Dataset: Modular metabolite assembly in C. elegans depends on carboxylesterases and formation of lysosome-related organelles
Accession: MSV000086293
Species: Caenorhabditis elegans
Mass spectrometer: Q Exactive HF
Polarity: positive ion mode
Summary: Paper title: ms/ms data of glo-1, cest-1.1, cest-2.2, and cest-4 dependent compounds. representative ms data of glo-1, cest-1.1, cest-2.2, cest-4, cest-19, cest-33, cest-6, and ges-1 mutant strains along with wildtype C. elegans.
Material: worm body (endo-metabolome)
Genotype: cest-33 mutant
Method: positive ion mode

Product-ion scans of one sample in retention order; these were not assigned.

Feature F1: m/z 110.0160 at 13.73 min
77.999 = 191
82.065 = 158
87.002 = 1000
96.006 = 125

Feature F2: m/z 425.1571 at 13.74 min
57.034 = 16
59.049 = 19
69.070 = 15
71.086 = 12
72.081 = 37
73.029 = 20
79.054 = 13
81.069 = 17
84.080 = 23
86.095 = 118
87.042 = 59
89.058 = 25
90.974 = 206
91.052 = 12
98.092 = 11
104.102 = 14
119.046 = 16
124.998 = 39
179.877 = 11
184.073 = 260
185.077 = 15
220.935 = 183
288.922 = 74
425.157 = 1000

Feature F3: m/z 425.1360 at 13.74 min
57.070 = 23
59.050 = 46
60.081 = 31
67.054 = 22
70.065 = 25
72.081 = 75
73.029 = 38
81.069 = 30
84.080 = 32
86.095 = 227
87.042 = 97
89.058 = 47
90.974 = 365
95.082 = 33
119.047 = 28
124.998 = 90
184.073 = 503
185.077 = 32
220.935 = 274
279.157 = 21
288.922 = 128
407.223 = 22
425.136 = 1000

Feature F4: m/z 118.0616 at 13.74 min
53.039 = 166
58.065 = 892
59.073 = 1000
62.074 = 63
72.081 = 113
95.046 = 87
100.108 = 185
105.040 = 48
118.062 = 460

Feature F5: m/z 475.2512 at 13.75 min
59.049 = 7
72.081 = 27
73.029 = 8
84.080 = 8
86.095 = 43
88.074 = 9
88.110 = 10
89.105 = 12
91.052 = 32
105.065 = 8
124.998 = 17
125.056 = 7
184.073 = 109
267.157 = 14
283.152 = 9
325.199 = 45
341.193 = 9
342.121 = 7
356.137 = 11
371.204 = 18
371.241 = 8
374.148 = 16
383.240 = 40
400.127 = 9
429.246 = 88
429.282 = 13
432.153 = 10
475.251 = 1000

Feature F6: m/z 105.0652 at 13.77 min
53.039 = 54
79.054 = 231
81.033 = 13
95.046 = 44
103.049 = 145
105.065 = 1000

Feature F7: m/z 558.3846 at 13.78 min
57.034 = 61
59.049 = 467
73.029 = 276
86.095 = 102
87.042 = 1000
89.058 = 812
104.102 = 207
117.088 = 55
124.998 = 49
129.089 = 74
131.106 = 42
147.102 = 300
184.073 = 321
205.143 = 86

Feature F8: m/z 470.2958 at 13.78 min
59.049 = 261
73.029 = 376
87.042 = 1000
89.058 = 68
184.073 = 50
308.186 = 52

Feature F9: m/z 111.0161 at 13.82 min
53.039 = 44
55.018 = 79
55.055 = 226
69.034 = 94
69.070 = 103
78.999 = 54
83.049 = 161
88.002 = 1000
91.052 = 81
93.067 = 209
97.005 = 433
111.016 = 61

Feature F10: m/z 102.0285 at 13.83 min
56.050 = 95
56.965 = 1000
58.065 = 872
60.045 = 71
70.013 = 111
72.081 = 45
74.060 = 249
74.096 = 176
79.018 = 489
84.080 = 48
85.027 = 44
87.066 = 674
88.021 = 233

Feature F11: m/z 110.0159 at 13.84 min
67.054 = 53
68.058 = 53
77.999 = 199
82.065 = 123
82.073 = 48
87.002 = 1000
96.006 = 120

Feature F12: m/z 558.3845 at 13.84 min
57.034 = 83
59.049 = 598
73.029 = 223
86.095 = 179
87.042 = 922
89.058 = 1000
104.102 = 257
117.088 = 120
124.998 = 90
129.089 = 65
147.102 = 352
184.073 = 512
205.143 = 76

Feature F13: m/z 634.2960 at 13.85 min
184.073 = 95
195.003 = 534
250.253 = 103
277.089 = 60
357.056 = 1000

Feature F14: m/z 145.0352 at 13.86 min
62.929 = 299
86.095 = 117
97.003 = 69
103.950 = 68
117.066 = 144
121.963 = 841
122.017 = 1000
145.035 = 238

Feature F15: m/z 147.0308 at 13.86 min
64.927 = 64
91.052 = 58
105.065 = 59
119.083 = 66
123.963 = 196
124.013 = 1000
142.025 = 88
147.031 = 209

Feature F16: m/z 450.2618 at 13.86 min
55.055 = 44
67.054 = 46
69.070 = 59
72.081 = 53
81.069 = 66
84.080 = 60
86.095 = 183
95.082 = 48
98.056 = 83
124.998 = 69
154.942 = 51
172.952 = 78
184.073 = 384
278.248 = 1000
365.316 = 41
394.167 = 159
409.162 = 144

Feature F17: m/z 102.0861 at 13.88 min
56.050 = 10
56.965 = 199
57.070 = 11
58.065 = 206
60.045 = 20
70.013 = 27
72.044 = 10
72.081 = 16
74.060 = 47
74.097 = 51
79.018 = 111
84.080 = 12
85.027 = 10
87.066 = 140
88.021 = 55
102.086 = 1000

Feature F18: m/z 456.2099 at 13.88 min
86.095 = 73
124.936 = 246
142.948 = 43
184.073 = 163
198.974 = 1000
216.985 = 101
240.232 = 57
382.173 = 58
438.199 = 42
456.210 = 898

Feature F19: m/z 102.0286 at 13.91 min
56.050 = 71
56.965 = 986
58.065 = 1000
59.073 = 46
60.045 = 86
60.081 = 55
70.013 = 155
72.081 = 42
74.060 = 223
74.097 = 200
79.018 = 579
84.080 = 82
85.027 = 47
87.066 = 622
88.021 = 291

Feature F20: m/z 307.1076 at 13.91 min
90.974 = 91
91.052 = 53
92.047 = 49
120.042 = 705
142.065 = 53
190.050 = 270
220.076 = 127
247.087 = 1000
275.081 = 129
293.092 = 59
307.108 = 165

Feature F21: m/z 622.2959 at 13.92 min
86.095 = 72
184.073 = 236
195.003 = 541
277.089 = 66
357.056 = 1000

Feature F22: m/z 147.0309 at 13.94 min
64.927 = 58
91.052 = 70
105.065 = 52
119.083 = 58
122.017 = 50
123.963 = 128
124.013 = 1000
142.026 = 79
147.031 = 242

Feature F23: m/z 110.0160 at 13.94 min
68.058 = 58
77.999 = 182
82.064 = 95
82.073 = 46
87.002 = 1000
96.006 = 103
110.016 = 86

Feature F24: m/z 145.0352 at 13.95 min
62.929 = 285
86.095 = 104
97.003 = 66
98.999 = 44
99.040 = 42
103.950 = 63
105.065 = 46
117.066 = 90
121.963 = 874
122.017 = 1000
130.077 = 48
140.030 = 50
145.035 = 162

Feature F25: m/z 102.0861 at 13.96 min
56.050 = 14
56.965 = 197
58.065 = 192
59.073 = 12
60.045 = 16
70.013 = 25
72.081 = 11
74.060 = 48
74.097 = 32
79.018 = 112
84.080 = 16
85.027 = 10
87.066 = 148
88.021 = 59
102.086 = 1000

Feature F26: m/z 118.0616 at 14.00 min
53.039 = 150
58.065 = 891
59.073 = 1000
72.081 = 106
95.046 = 101
100.108 = 168
118.062 = 372

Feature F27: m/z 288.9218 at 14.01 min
60.045 = 189
90.974 = 1000
220.935 = 255
271.283 = 201

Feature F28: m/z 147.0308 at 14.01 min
64.927 = 61
91.052 = 65
105.065 = 48
119.083 = 45
123.963 = 198
124.013 = 1000
142.025 = 105
147.031 = 233

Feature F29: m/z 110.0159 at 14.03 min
67.054 = 41
68.058 = 72
77.999 = 179
82.065 = 104
82.073 = 45
87.002 = 1000
96.006 = 90
110.016 = 60

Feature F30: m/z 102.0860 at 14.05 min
56.050 = 14
56.965 = 221
57.070 = 11
58.065 = 211
59.073 = 12
60.045 = 21
70.013 = 30
72.045 = 13
72.081 = 11
74.060 = 44
74.097 = 50
79.018 = 129
84.080 = 12
85.027 = 13
87.066 = 165
88.021 = 68
102.086 = 1000

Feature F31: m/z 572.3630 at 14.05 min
57.034 = 235
59.049 = 372
73.029 = 49
86.095 = 50
87.042 = 1000
99.076 = 61
113.056 = 68
115.072 = 101
117.088 = 55
120.042 = 179
173.117 = 115
184.073 = 107

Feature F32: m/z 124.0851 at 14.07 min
59.929 = 18
59.944 = 12
61.916 = 7
63.051 = 6
64.094 = 6
75.038 = 6
78.034 = 11
80.049 = 32
83.060 = 97
96.041 = 115
98.110 = 7
101.011 = 6
105.023 = 7
107.056 = 22
112.035 = 67
124.085 = 1000

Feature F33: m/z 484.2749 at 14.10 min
57.034 = 61
59.049 = 185
86.095 = 114
87.042 = 1000
124.998 = 48
184.073 = 284
201.112 = 48

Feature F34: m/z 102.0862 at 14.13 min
56.050 = 14
56.965 = 199
57.070 = 11
58.065 = 209
59.073 = 15
60.045 = 14
60.081 = 10
70.013 = 33
72.045 = 9
74.060 = 51
74.097 = 44
79.018 = 115
84.080 = 12
85.027 = 9
87.066 = 134
88.021 = 63
102.086 = 1000

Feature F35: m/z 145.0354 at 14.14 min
62.929 = 269
84.958 = 47
86.095 = 118
97.003 = 49
103.950 = 71
104.003 = 43
105.065 = 61
117.066 = 52
121.964 = 926
122.017 = 1000
130.077 = 44
140.030 = 65
145.035 = 189

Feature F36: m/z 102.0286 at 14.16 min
56.050 = 81
56.965 = 958
57.070 = 53
58.065 = 1000
59.073 = 73
60.045 = 88
70.013 = 192
72.045 = 63
74.060 = 227
74.097 = 171
79.018 = 547
84.080 = 69
85.027 = 54
87.066 = 683
88.021 = 290

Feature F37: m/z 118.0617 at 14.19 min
53.039 = 106
58.065 = 958
59.073 = 1000
62.074 = 60
72.081 = 115
95.046 = 75
100.108 = 161
118.062 = 367

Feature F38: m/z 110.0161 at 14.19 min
67.054 = 51
68.058 = 53
77.999 = 144
82.065 = 111
87.002 = 1000
96.006 = 96
110.016 = 74

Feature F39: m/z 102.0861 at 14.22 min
56.050 = 15
56.965 = 200
57.070 = 11
58.065 = 215
59.073 = 16
60.045 = 16
70.013 = 28
72.045 = 12
74.060 = 52
74.097 = 41
79.018 = 95
84.080 = 15
85.027 = 10
87.066 = 149
88.021 = 51
102.086 = 1000

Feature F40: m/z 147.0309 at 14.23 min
64.927 = 62
91.052 = 63
119.083 = 49
123.963 = 144
124.013 = 1000
142.026 = 70
147.031 = 241

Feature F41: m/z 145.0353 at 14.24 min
62.929 = 294
86.059 = 58
86.095 = 95
97.003 = 78
103.950 = 99
117.067 = 77
121.964 = 983
122.017 = 1000
128.105 = 68
130.077 = 64
140.030 = 50
145.035 = 184

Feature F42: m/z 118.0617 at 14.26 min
53.039 = 110
58.065 = 902
59.073 = 1000
62.051 = 54
72.081 = 130
95.046 = 94
100.108 = 170
118.062 = 411

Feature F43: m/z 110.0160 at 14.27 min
68.058 = 87
77.999 = 168
82.065 = 100
82.073 = 43
87.002 = 1000
96.006 = 130
110.016 = 64

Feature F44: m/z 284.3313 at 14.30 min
57.070 = 136
85.100 = 16
102.123 = 43
186.222 = 208
200.237 = 11
284.331 = 1000

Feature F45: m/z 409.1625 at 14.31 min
57.070 = 12
60.081 = 15
67.054 = 14
69.070 = 12
70.065 = 19
71.073 = 11
71.086 = 11
72.081 = 38
81.069 = 11
84.080 = 20
86.095 = 116
95.082 = 13
124.998 = 57
184.073 = 271
185.077 = 14
289.105 = 17
341.179 = 31
409.162 = 1000

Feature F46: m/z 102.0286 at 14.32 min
56.050 = 81
56.965 = 925
57.070 = 58
58.066 = 1000
59.073 = 74
60.045 = 85
70.013 = 119
72.045 = 47
72.081 = 48
74.060 = 199
74.097 = 176
79.018 = 526
84.080 = 58
85.027 = 50
87.066 = 826
88.021 = 263

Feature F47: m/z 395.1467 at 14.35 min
55.055 = 54
70.065 = 42
72.081 = 97
84.080 = 52
86.095 = 186
101.055 = 50
119.047 = 1000
124.998 = 72
137.060 = 51
184.073 = 420
237.112 = 143
259.094 = 79
341.179 = 101
395.147 = 317

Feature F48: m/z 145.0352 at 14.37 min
62.929 = 315
86.095 = 68
97.003 = 46
103.950 = 79
105.065 = 44
117.067 = 61
121.964 = 1000
122.017 = 773
128.105 = 55
145.035 = 143

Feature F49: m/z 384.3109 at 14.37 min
60.081 = 139
85.027 = 1000
86.095 = 40
184.073 = 108
384.311 = 537

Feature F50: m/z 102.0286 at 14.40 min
56.050 = 46
56.965 = 1000
57.070 = 50
58.065 = 817
59.073 = 63
60.045 = 90
60.081 = 43
70.013 = 157
72.044 = 79
74.060 = 233
74.097 = 228
79.018 = 580
84.080 = 59
85.027 = 62
87.066 = 742
88.021 = 266

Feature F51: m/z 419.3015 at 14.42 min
57.070 = 151
86.095 = 44
184.073 = 122
209.129 = 79
275.175 = 44
292.202 = 84
293.186 = 45
302.186 = 137
376.260 = 1000
